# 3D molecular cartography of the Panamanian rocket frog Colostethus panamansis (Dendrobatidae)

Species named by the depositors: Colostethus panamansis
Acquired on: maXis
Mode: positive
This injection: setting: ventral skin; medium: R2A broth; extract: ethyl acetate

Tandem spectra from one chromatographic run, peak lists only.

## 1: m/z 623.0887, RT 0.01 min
126.002   40
269.963   44
287.972   43
289.970   67
290.953   44
329.987   46
331.983   123
351.992   80
353.988   47
394.005   229
396.002   55
414.014   147
416.010   130
456.028   186
458.022   61
476.035   214
478.032   350
479.032   48
540.055   885
541.059   109
558.068   287
623.089   999

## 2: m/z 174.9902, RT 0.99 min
115.064   48
116.944   57
120.958   104
123.968   70
132.056   53
133.010   54
138.962   63
140.961   80
156.979   173
157.979   54
159.108   67
173.008   77
174.993   999

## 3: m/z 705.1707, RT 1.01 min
124.010   81
292.954   74
375.955   126
469.937   65
478.040   120
519.343   70
520.063   85
527.585   70
540.066   127
562.065   200
582.075   134
602.072   999
606.141   79
616.093   81
622.100   184
625.030   72
650.040   83
668.088   99
670.048   112
688.088   93
690.061   449
691.066   248

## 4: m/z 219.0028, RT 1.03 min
108.971   97
109.973   91
126.985   157
135.010   141
144.997   116
153.022   416
154.022   100
154.984   78
155.984   95
163.009   999
164.011   339
165.010   307
172.992   185
173.995   82
181.024   247
182.978   148
191.005   724
192.008   240
193.003   202
200.992   156
201.991   90
219.003   811

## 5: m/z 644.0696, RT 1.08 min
183.982   39
237.091   117
258.995   36
303.088   36
342.086   34
348.966   38
372.977   62
373.995   36
387.929   34
446.990   37
454.941   48
462.979   40
470.962   72
480.910   38
526.912   60
530.902   58
551.059   47
556.950   36
557.954   49
592.522   42
618.919   36
644.071   999

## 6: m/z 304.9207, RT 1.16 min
191.096   530
194.965   195
212.979   217
222.963   131
223.967   171
224.965   149
230.993   155
237.091   242
240.978   380
241.976   136
242.969   98
249.000   327
250.005   111
258.986   383
259.987   315
260.988   284
267.016   162
276.999   999
278.000   411
278.995   233
295.008   210
303.095   135

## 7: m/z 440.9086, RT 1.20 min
106.963   152
122.934   999
124.933   128
174.953   130
177.079   94
191.094   852
192.099   144
193.058   82
207.067   231
220.945   96
223.031   121
223.049   165
236.930   670
237.089   436
238.085   94
238.920   199
239.089   107
254.075   83
255.069   85
255.098   115
307.045   80
325.051   93

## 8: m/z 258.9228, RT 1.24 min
122.935   409
124.935   53
177.075   52
191.093   999
192.097   106
243.121   33

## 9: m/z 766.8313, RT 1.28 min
122.936   830
190.931   250
206.906   322
207.073   286
223.046   221
242.948   430
249.081   142
258.924   999
260.919   327
274.900   729
276.896   130
326.915   136
343.057   119
355.100   199
359.028   139
371.074   389
394.912   153
410.884   154
439.065   334
531.205   463
547.178   270
693.276   121

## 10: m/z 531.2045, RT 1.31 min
196.886   119
207.071   414
209.063   91
219.073   276
223.011   91
249.084   999
250.085   107
251.052   101
251.080   172
258.169   98
291.102   410
305.112   146
325.059   132
333.114   407
334.116   100
347.123   137
351.124   268
369.217   99
471.185   121
472.183   119
529.181   96
531.204   820

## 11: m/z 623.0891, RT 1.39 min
204.993   44
269.962   50
287.974   45
289.973   57
291.966   41
292.953   39
331.983   85
333.982   43
351.993   84
392.010   38
394.008   230
414.017   126
416.011   119
456.030   167
458.026   56
476.037   168
478.034   299
479.032   44
540.055   863
541.058   96
558.068   270
623.091   999

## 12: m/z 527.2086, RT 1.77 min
109.034   8
146.064   8
173.045   15
181.114   13
183.131   12
191.057   19
203.073   33
247.059   12
263.091   10
265.134   16
272.090   45
278.170   10
283.155   9
284.155   9
313.164   10
347.131   80
348.126   13
365.138   136
366.134   18
509.198   29
510.201   9
527.209   999
